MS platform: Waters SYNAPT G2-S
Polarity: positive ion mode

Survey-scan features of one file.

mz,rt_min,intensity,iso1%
175.034,12.25,2.8e2,-
190.134,12.25,2.4e2,-
691.392,12.25,2.1e2,-
551.323,12.31,1.6e3,59
536.646,12.31,1.3e3,91
565.994,12.31,1.2e3,104
822.431,12.31,1.1e3,106
199.181,12.31,1.0e3,-
585.299,12.31,1.0e3,94
556.285,12.31,8.2e2,-
570.622,12.31,8.0e2,86
550.003,12.31,7.7e2,-
507.294,12.31,7.6e2,-
819.950,12.31,6.1e2,90
793.971,12.31,5.8e2,-
556.645,12.31,5.8e2,-
778.410,12.31,5.7e2,-
564.679,12.31,5.2e2,-
579.353,12.31,5.1e2,-
590.618,12.31,4.8e2,84
126.078,12.31,3.7e2,-
259.150,12.31,3.7e2,-
188.120,12.31,2.8e2,-
151.099,12.31,2.8e2,-
575.949,12.31,2.5e2,-
199.097,12.31,2.2e2,-
800.412,12.37,1.6e3,49
778.399,12.37,1.2e3,78
551.320,12.37,1.2e3,78
467.202,12.37,1.0e3,-
749.445,12.37,8.5e2,92
771.460,12.37,6.4e2,46
354.286,12.37,6.0e2,-
727.429,12.37,5.9e2,84
521.968,12.37,5.9e2,-
797.936,12.37,5.5e2,-
808.401,12.37,4.8e2,-
541.606,12.37,3.9e2,-
764.381,12.37,3.0e2,-
155.155,12.37,2.8e2,-
720.849,12.37,2.4e2,-
756.388,12.45,1.2e3,36
734.375,12.45,1.1e3,-
705.421,12.45,1.0e3,50
683.406,12.45,1.0e3,68
661.393,12.45,9.6e2,65
668.335,12.45,8.1e2,-
646.322,12.45,6.6e2,81
680.928,12.45,6.0e2,76
702.943,12.45,5.6e2,46
786.385,12.45,4.7e2,80
753.913,12.45,4.0e2,-
259.918,12.45,3.8e2,-
669.382,12.45,3.7e2,-
550.628,12.45,3.3e2,-
731.896,12.45,3.1e2,-
165.049,12.45,2.7e2,-
154.098,12.45,2.2e2,-
295.151,12.45,2.0e2,-
139.915,12.45,1.9e2,-
639.380,12.50,1.2e3,-
245.099,12.50,1.0e3,-
617.367,12.50,1.0e3,94
595.351,12.50,9.6e2,72
636.903,12.50,8.6e2,-
690.352,12.50,8.4e2,61
152.119,12.50,5.6e2,-
658.917,12.50,5.3e2,-
463.273,12.50,4.8e2,-
705.125,12.50,4.5e2,-
273.132,12.50,2.9e2,-
592.877,12.50,2.7e2,-
289.129,12.50,2.4e2,-
188.131,12.50,2.0e2,-
122.072,12.50,1.9e2,-
335.125,12.58,1.7e3,16
201.074,12.58,1.5e3,-
514.246,12.58,1.3e3,-
463.278,12.58,1.3e3,56
301.141,12.58,1.2e3,-
507.301,12.58,9.9e2,61
297.240,12.58,9.2e2,-
573.342,12.58,9.2e2,62
109.077,12.58,8.3e2,-
470.221,12.58,7.9e2,-
580.284,12.58,7.8e2,-
157.085,12.58,7.5e2,-
712.359,12.58,7.2e2,-
706.128,12.58,7.2e2,58
558.272,12.58,7.1e2,-
529.317,12.58,6.8e2,-
705.134,12.58,6.8e2,-
785.371,12.58,6.2e2,-
399.179,12.58,5.7e2,-
485.285,12.58,5.0e2,-
614.888,12.58,4.6e2,-
227.125,12.58,4.5e2,-
221.115,12.58,4.1e2,-
741.340,12.58,4.1e2,-
570.866,12.58,3.6e2,73
337.235,12.58,3.4e2,-
149.108,12.58,3.3e2,-
263.161,12.58,3.2e2,-
167.118,12.58,2.8e2,-
676.826,12.58,2.6e2,-
326.378,12.58,2.4e2,-
312.260,12.58,2.1e2,-
492.233,12.64,1.4e3,47
536.259,12.64,9.3e2,-
485.790,12.64,8.6e2,-
187.094,12.64,8.4e2,-
185.115,12.64,8.0e2,-
602.295,12.64,7.6e2,-
441.299,12.64,7.4e2,-
355.281,12.64,6.3e2,-
485.292,12.64,6.0e2,-
262.113,12.64,4.4e2,-
152.082,12.64,3.2e2,-
151.087,12.64,3.1e2,-
207.099,12.64,3.0e2,-
126.087,12.64,2.6e2,-
141.103,12.64,1.8e2,-
371.162,12.72,1.6e3,-
123.092,12.72,1.4e3,-
343.174,12.72,4.8e2,-
362.930,12.72,4.8e2,-
421.237,12.72,2.6e2,-
178.134,12.77,3.2e2,-
291.157,12.77,2.8e2,-
316.182,12.77,2.6e2,-
181.109,12.77,2.6e2,-
104.071,12.77,2.5e2,-
137.108,12.83,8.2e2,-
125.071,12.83,6.4e2,-
293.173,12.83,5.2e2,-
103.076,12.83,3.2e2,-
164.108,12.83,3.1e2,-
153.114,12.83,3.1e2,-
361.238,12.83,2.5e2,-
173.108,12.83,2.2e2,-
228.270,12.83,2.0e2,-
327.178,12.83,1.9e2,-
339.158,12.91,1.1e3,-
421.230,12.91,5.2e2,-
226.159,12.91,3.9e2,-
387.136,12.91,3.8e2,-
149.082,12.91,3.5e2,-
134.097,12.91,3.1e2,-
235.128,12.91,2.8e2,-
299.109,12.91,2.7e2,-
261.147,12.91,2.7e2,-
332.332,12.97,4.4e2,-
302.078,12.97,4.3e2,-
305.158,12.97,4.1e2,-
200.237,12.97,2.8e2,-
203.130,12.97,2.7e2,-
207.096,12.97,2.6e2,-
180.066,12.97,2.3e2,-
165.049,12.97,1.9e2,-
215.089,13.04,9.6e2,-
111.092,13.04,6.8e2,-
176.118,13.04,5.0e2,-
305.155,13.04,4.2e2,-
273.130,13.04,2.8e2,-
172.153,13.04,2.6e2,-
175.084,13.04,2.0e2,-
307.184,13.04,1.9e2,-
269.138,13.04,1.7e2,-
138.103,13.10,1.0e3,-
181.133,13.10,1.8e2,-
191.117,13.10,1.5e2,-
165.113,13.18,1.8e3,-
102.128,13.18,1.4e3,-
144.983,13.18,1.3e3,-
105.954,13.18,1.0e3,-
310.835,13.18,4.7e2,-
233.914,13.18,4.1e2,-
182.190,13.18,2.1e2,-
148.087,13.24,1.4e3,-
315.178,13.24,1.2e3,-
301.162,13.24,1.1e3,-
271.188,13.24,1.0e3,-
427.845,13.24,9.7e2,-
174.128,13.24,9.6e2,-
317.119,13.24,9.4e2,-
166.098,13.24,9.1e2,-
252.877,13.24,8.6e2,-
242.847,13.24,7.4e2,-
146.981,13.24,6.3e2,-
107.061,13.24,5.7e2,-
285.204,13.24,5.4e2,-
372.166,13.24,5.3e2,-
285.130,13.24,5.0e2,-
185.889,13.24,4.7e2,-
402.825,13.24,4.4e2,-
313.234,13.24,4.1e2,-
290.074,13.24,4.0e2,-
153.103,13.24,4.0e2,-
301.899,13.24,4.0e2,-
199.094,13.24,3.3e2,-
